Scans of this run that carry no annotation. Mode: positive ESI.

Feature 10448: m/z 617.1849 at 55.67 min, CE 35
strong (>30%): 598.5350 599.4210
medium (5-30%): 555.4531 569.3744 572.4487 573.3953 580.9043 581.5080
weak (<5%): 271.2252 425.4080 436.4957 452.6555 469.1725 482.5675 553.2834 600.4345

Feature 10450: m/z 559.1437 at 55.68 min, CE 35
strong (>30%): 310.1879 394.8619 541.3586
medium (5-30%): 231.1439 251.1283 304.2929 311.3021 376.7302 379.3860 385.0983 386.2336 387.3895 414.2014 466.4547 498.2415 505.2852 515.3228 522.3496 526.1926 529.1793 532.1483 540.4050

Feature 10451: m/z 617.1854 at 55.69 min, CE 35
strong (>30%): 598.4824 599.3829
medium (5-30%): 285.1970 301.2018 315.2597 563.2411 569.5024 572.5939 573.4348 580.7479 581.5165
weak (<5%): 271.1773 482.4234 558.1690 560.8160 570.7722

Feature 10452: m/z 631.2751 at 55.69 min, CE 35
strong (>30%): 587.3256 613.2951
medium (5-30%): 464.2786
weak (<5%): 434.2724

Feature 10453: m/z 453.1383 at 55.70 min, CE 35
strong (>30%): 146.9755 291.0661
medium (5-30%): 165.0197 271.0699 288.9534 309.0330 351.0615 435.1707

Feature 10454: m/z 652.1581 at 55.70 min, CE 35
strong (>30%): 271.1155 519.1697
medium (5-30%): 272.1986 433.1726 520.2859 565.1104

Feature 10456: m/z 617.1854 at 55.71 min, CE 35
strong (>30%): 598.5339 599.3293
medium (5-30%): 368.4532 453.0868 464.3062 482.2796 563.2440 572.5651 573.4272 581.3775
weak (<5%): 285.1824 450.2480 569.3467 584.3812 600.5178

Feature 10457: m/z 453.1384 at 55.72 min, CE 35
strong (>30%): 146.9524 291.0938
medium (5-30%): 165.0986 270.9463 309.0315 351.0689 435.2603
weak (<5%): 255.1435 289.1571 417.1873

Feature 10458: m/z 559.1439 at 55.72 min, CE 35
strong (>30%): 310.1998
medium (5-30%): 264.2723 271.1630 292.6983 311.2795 379.3030 385.2466 386.1901 395.2318 411.2548 414.2540 415.2933 437.0180 512.3029 513.5237 515.4338 523.2040 540.3165 541.3198 546.1065
weak (<5%): 391.3020 531.6076

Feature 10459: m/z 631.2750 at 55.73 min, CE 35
strong (>30%): 587.3145 613.3139
medium (5-30%): 464.2994

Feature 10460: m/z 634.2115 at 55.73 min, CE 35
strong (>30%): 331.1688 589.2465 615.3162
medium (5-30%): 269.2056 313.1400 315.2383 452.9286 590.3433 616.3950
weak (<5%): 332.2285 587.3906 601.3845

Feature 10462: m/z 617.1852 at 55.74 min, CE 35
strong (>30%): 598.3654 599.3482
medium (5-30%): 301.2931 436.3856 464.3132 571.2118 572.4155 573.3113 580.3634 581.3466
weak (<5%): 446.4287 492.8433 563.3543

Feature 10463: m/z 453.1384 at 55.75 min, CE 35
strong (>30%): 146.9591 291.1520
medium (5-30%): 164.9443 271.0476 289.0576 309.0414 351.0755 435.1265

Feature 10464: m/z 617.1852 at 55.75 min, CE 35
strong (>30%): 599.3374 600.3289
medium (5-30%): 301.1272 464.4763 471.3074 572.9112 573.5556 581.4272 582.4345 589.4736
weak (<5%): 440.2986 452.0236 453.3708 455.3546 569.3746

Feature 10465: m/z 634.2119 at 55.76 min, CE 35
strong (>30%): 331.1416 589.3262 615.3011
medium (5-30%): 269.1816 313.1324 315.2736 332.1985 453.1255 590.3920 616.3770
weak (<5%): 314.3795 587.2612 588.6667

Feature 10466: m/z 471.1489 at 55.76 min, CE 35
strong (>30%): 452.4967 453.1039
medium (5-30%): 270.8967 288.8785 434.9507
weak (<5%): 291.1681 307.0617

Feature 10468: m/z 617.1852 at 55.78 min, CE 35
strong (>30%): 573.3115 598.3138 599.3481
medium (5-30%): 301.2302 309.1660 341.3400 368.3652 464.2949 527.3684 555.4749 571.4167 572.3270 580.5065 581.3572 584.1691 585.6395 600.3120
weak (<5%): 348.8338 434.1656 452.5266

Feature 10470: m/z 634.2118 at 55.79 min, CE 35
strong (>30%): 331.0994 589.3065 615.3768
medium (5-30%): 269.1775 313.1457 315.2079 453.0224 616.4957
weak (<5%): 314.3610 332.2513 588.6458 590.2711 597.3574 614.7219

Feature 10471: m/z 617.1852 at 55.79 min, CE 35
strong (>30%): 599.3364
medium (5-30%): 452.9963 464.5613 573.5037 575.5379 581.4504 585.4904 600.4589
weak (<5%): 301.1663 434.7081 454.2007

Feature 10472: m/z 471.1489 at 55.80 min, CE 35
strong (>30%): 453.0188
medium (5-30%): 271.0372 288.9003 434.9999

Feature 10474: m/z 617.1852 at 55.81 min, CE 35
strong (>30%): 598.2820 599.2636
medium (5-30%): 315.1522 368.1926 446.4302 450.2527 469.8629 531.5218 542.3574 553.5431 555.2534 558.3994 570.3852 571.7490 572.4885 573.3134 580.8067 581.6841 589.5259
weak (<5%): 259.2022 385.4315 557.2874

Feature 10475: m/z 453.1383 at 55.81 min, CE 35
strong (>30%): 147.0437 291.0670
medium (5-30%): 165.0786 271.0208 288.9279 309.1035 351.2036 435.0450
weak (<5%): 417.1046

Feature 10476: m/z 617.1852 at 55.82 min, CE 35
strong (>30%): 599.3381 600.4520
medium (5-30%): 435.1507 573.2988 582.3472
weak (<5%): 452.5148 453.3094 464.4769 557.4061 581.4319

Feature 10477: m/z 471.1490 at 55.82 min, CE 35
strong (>30%): 452.9879
medium (5-30%): 271.0860 288.9744

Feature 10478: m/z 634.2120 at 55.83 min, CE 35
strong (>30%): 313.2550 331.1998 615.3508 616.3958
medium (5-30%): 269.1512 270.1689 287.2726 291.1835 315.2231 316.2291 332.2085 452.3784 453.1288 589.3252
weak (<5%): 317.1469

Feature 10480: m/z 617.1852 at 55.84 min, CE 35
strong (>30%): 572.5408 581.5314 598.2553 599.3267
medium (5-30%): 295.0527 313.0625 375.4344 388.0881 398.3208 400.3430 423.1633 428.3954 464.2574 514.7895 517.1723 530.2826 555.6618 556.5212 570.0823 571.1834 573.6340 580.1927

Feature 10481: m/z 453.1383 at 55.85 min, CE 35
strong (>30%): 147.0212 291.0799
medium (5-30%): 165.0579 271.1061 289.0674 308.9918 351.0824 435.1507

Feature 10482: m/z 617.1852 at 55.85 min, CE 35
strong (>30%): 599.3251 600.3444
medium (5-30%): 350.9764 416.9218 435.0322 453.0498 454.2100 465.3381 569.2615 571.2181 574.6374 581.4557 585.4861
weak (<5%): 471.4258 474.7415 535.3019 572.7531 582.5171 602.4875

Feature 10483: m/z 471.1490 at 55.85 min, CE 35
strong (>30%): 452.9696
medium (5-30%): 270.9198 288.9822 434.9305

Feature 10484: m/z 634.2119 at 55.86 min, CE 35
strong (>30%): 313.2227 315.2643 331.1470 615.2802
medium (5-30%): 269.1955 270.1492 287.1739 332.2329 589.3613 616.3339
weak (<5%): 314.2604 597.4634

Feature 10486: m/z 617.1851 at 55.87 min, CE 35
strong (>30%): 598.6496 599.4843
medium (5-30%): 245.0231 301.0889 315.2108 349.0132 351.2192 370.3703 385.1185 391.1494 435.2214 436.0821 452.9524 462.4242 464.5521 529.1913 572.4603 573.2142 575.1838 584.2932 587.2625 588.3361

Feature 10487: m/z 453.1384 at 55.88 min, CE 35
strong (>30%): 146.9557 291.0945
medium (5-30%): 164.9996 270.9212 289.0301 309.0521 351.1561 435.2081

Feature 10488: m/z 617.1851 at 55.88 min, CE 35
strong (>30%): 599.3773 600.4419
medium (5-30%): 301.2664 308.9819 435.3979 436.2514 453.1989 471.3788 558.4583 572.4050 573.2486 574.4223 581.2831 582.2695 585.0211 586.6865 609.1148
weak (<5%): 255.2539 411.4393 434.7710 535.7235 590.2507

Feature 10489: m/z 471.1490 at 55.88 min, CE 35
strong (>30%): 453.0551
medium (5-30%): 271.0885 288.9207 434.9107 452.2908
weak (<5%): 306.9299

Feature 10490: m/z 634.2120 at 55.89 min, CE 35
strong (>30%): 313.1965 315.1854 331.2089 615.3182
medium (5-30%): 269.1263 287.2597 314.3120 316.2835 332.2369 589.3187 616.3505
weak (<5%): 270.1067 295.1656 317.3889

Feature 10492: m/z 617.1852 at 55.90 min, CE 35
strong (>30%): 572.2712 573.6402 580.7507 598.5013 599.3008
medium (5-30%): 329.1767 332.1986 371.0908 393.1401 399.2635 401.4675 434.7025 437.6533 492.0817 531.5233 540.4557 543.4511 566.4872 578.9124 585.3142 588.5132 595.2859

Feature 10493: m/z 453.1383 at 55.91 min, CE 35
strong (>30%): 146.9599 291.1754
medium (5-30%): 165.0559 271.0222 288.9737 309.1287 351.1560 435.0815
weak (<5%): 255.1016

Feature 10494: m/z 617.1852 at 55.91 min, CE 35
strong (>30%): 599.2772 600.3648
medium (5-30%): 309.0385 389.6773 434.6849 435.5173 437.4757 448.3151 452.9719 455.2629 456.3970 471.4801 473.9246 526.1330 555.3455 572.4123 573.5070 581.3912 582.3198 585.1981
weak (<5%): 453.9709 556.3162

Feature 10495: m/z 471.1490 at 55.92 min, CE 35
strong (>30%): 452.2869
medium (5-30%): 291.2815 332.3652 333.2583 371.3946 378.2171 388.0292 411.2842 423.3524 427.2842 435.4001 451.3458 453.3642 455.3842
weak (<5%): 327.3059 434.7862

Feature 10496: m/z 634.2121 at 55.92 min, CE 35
strong (>30%): 313.1453 315.1738 331.2087 615.3571
medium (5-30%): 269.2015 287.3293 314.1574 316.2007 332.2061 616.3588
weak (<5%): 239.0641 270.1891

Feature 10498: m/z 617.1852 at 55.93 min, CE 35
strong (>30%): 598.5413
medium (5-30%): 186.9829 286.2377 311.0840 348.1275 350.0974 365.2451 399.4072 405.4416 417.2659 435.3456 470.3090 499.4665 527.2764 544.2678 557.6183 567.8355 573.4431 588.1305 589.4000 599.4156 602.5145

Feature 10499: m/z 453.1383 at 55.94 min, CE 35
strong (>30%): 146.9560 291.0711
medium (5-30%): 165.0661 271.0206 288.9500 309.0243 351.2119 435.0047

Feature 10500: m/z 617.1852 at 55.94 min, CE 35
strong (>30%): 599.2664 600.2865
medium (5-30%): 271.1998 299.2134 301.0934 370.4305 395.1168 437.3933 438.2706 452.5479 453.5404 460.9768 471.3038 488.9142 534.3954 550.5135 573.2922 574.4711 582.2351 584.9553 586.0240 601.0962

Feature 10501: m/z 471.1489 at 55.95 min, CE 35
strong (>30%): 453.1147
medium (5-30%): 270.9007 288.9655 435.1941 452.2764

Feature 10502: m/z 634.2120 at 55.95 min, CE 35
strong (>30%): 313.2645 315.1595 331.2104 615.3274
medium (5-30%): 269.1440 295.2054 301.2291 314.2791 316.3881 332.1657 616.3563
weak (<5%): 251.2854 270.1858 287.2492 317.2010

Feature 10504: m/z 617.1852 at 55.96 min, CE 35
strong (>30%): 270.1718 271.9904 302.1721 434.9648 447.1572 453.1983 506.2579 541.4099 572.5168 585.3202 589.2465 598.4637 599.3957
medium (5-30%): 221.0005 290.3325 314.3196 354.9367 425.1179 556.4983 558.2453 586.0667 600.4740

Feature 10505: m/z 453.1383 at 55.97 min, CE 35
strong (>30%): 147.0538 291.0661
medium (5-30%): 165.0599 255.0656 271.0114 289.0409 309.0934 351.2003 435.1326
weak (<5%): 417.1829

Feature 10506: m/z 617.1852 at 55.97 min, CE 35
strong (>30%): 454.2574 599.4404 600.4849
medium (5-30%): 301.0993 353.3151 394.1697 395.4355 436.3687 443.0125 464.2442 492.5660 506.2293 555.3790 558.3655 559.1831 570.3674 573.7839 574.6370 582.4178 586.4183 590.3904 601.3046

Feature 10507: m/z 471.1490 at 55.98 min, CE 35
strong (>30%): 453.0072
medium (5-30%): 270.9501 288.9477

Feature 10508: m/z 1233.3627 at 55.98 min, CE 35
strong (>30%): 506.9468 674.0350 721.2481 1188.0198

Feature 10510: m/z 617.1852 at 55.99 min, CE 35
strong (>30%): 453.1080 543.9057 572.3981 581.2797 586.6810 598.2879 599.5405
medium (5-30%): 219.1604 291.2135 303.1107 348.6515 350.2322 357.0474 366.9310 376.4635 405.0476 436.1190 447.2607 482.5806 484.1367 494.3758 573.3275

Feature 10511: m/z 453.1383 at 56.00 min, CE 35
strong (>30%): 146.9578 291.1755
medium (5-30%): 165.0393 271.0895 288.9767 309.1207 351.0756 435.1992
weak (<5%): 255.0210 417.2712

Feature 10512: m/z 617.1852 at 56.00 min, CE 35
strong (>30%): 452.8533 599.3232 600.2847
medium (5-30%): 271.2345 299.2800 301.1230 351.3340 367.4314 406.3613 437.5329 451.2527 468.0811 475.2665 481.2377 489.3297 521.2618 537.2895 555.2712 558.4296 574.6882 581.5010 586.2519

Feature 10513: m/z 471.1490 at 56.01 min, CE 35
strong (>30%): 453.1059
medium (5-30%): 271.0556 288.9068 291.0638 452.4311
weak (<5%): 307.0791 435.2365

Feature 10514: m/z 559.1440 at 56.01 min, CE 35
strong (>30%): 302.8582 378.3676 514.2824 515.3252
medium (5-30%): 223.0617 313.2331 316.3646 379.1988 408.2473 429.8947 505.0358 541.4686

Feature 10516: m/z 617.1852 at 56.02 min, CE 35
strong (>30%): 452.9669 598.5050 599.4730
medium (5-30%): 301.2429 343.2415 347.7215 349.1024 366.1702 367.1279 385.7750 408.4071 435.0106 447.1255 451.1336 451.9067 471.6663 537.7573 553.2555 555.7343 563.5751 572.5390 578.6586

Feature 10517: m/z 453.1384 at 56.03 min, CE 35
strong (>30%): 146.9578 291.0719
medium (5-30%): 165.0003 255.0679 271.1284 288.9099 309.1128 351.1143 435.1007

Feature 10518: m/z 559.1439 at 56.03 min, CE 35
strong (>30%): 309.1508 541.2392
medium (5-30%): 270.1974 282.1821 361.4247 385.3277 406.2291 414.2313 456.0505 478.5000 515.0020 532.2674
weak (<5%): 231.1408 397.1749 426.2456 496.9125

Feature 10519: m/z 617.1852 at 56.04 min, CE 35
strong (>30%): 453.1446 454.1304 599.4324 600.6271
medium (5-30%): 272.8439 286.3587 327.3532 335.3909 395.9877 424.3666 425.2078 435.1948 436.0905 449.3959 452.2391 514.3220 525.4670 534.1758 556.3698 558.0417 564.4169 586.2375

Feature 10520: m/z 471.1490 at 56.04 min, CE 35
strong (>30%): 209.0132 359.4032 435.7027 443.4170 452.5190 453.3169
medium (5-30%): 245.1428 246.2679 261.0042 345.2154 378.2194 382.3385 408.4799 424.4180 425.3213 429.4359 434.3296 439.4549 441.2420 454.1943 456.1775 457.9890

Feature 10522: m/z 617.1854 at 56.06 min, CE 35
strong (>30%): 452.8456
medium (5-30%): 304.7623 319.0127 349.0546 380.7417 433.9793 434.9910 453.5233 469.8230 483.4091 543.4072 544.3380 571.9650 573.5468 585.2518 598.0870 599.2407

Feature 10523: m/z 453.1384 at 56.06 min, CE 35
strong (>30%): 146.9533 291.0961
medium (5-30%): 165.1112 255.0118 271.0948 308.9952 351.1200 435.0582
weak (<5%): 289.0617 417.2604

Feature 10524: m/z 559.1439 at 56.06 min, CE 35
strong (>30%): 183.9398 262.1033 271.0780 371.1898 386.2460 392.2100 437.3976 540.8760 541.4919
medium (5-30%): 185.9604 198.0893 349.1353 451.1347 472.3663 483.7210 504.1758 505.2827 514.4926 527.8208 529.2702 542.4424

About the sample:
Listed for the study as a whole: Petroselinum crispum, blank sample
Instrument: LTQ-FT (Thermo Fisher Scientific)
Sample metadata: cultivar: Paramount; organism: Petroselinum crispum; tissue: shoot; treatment: cultivation shelf grown, 34S labeled
Study: LC-MS analysis of parsley
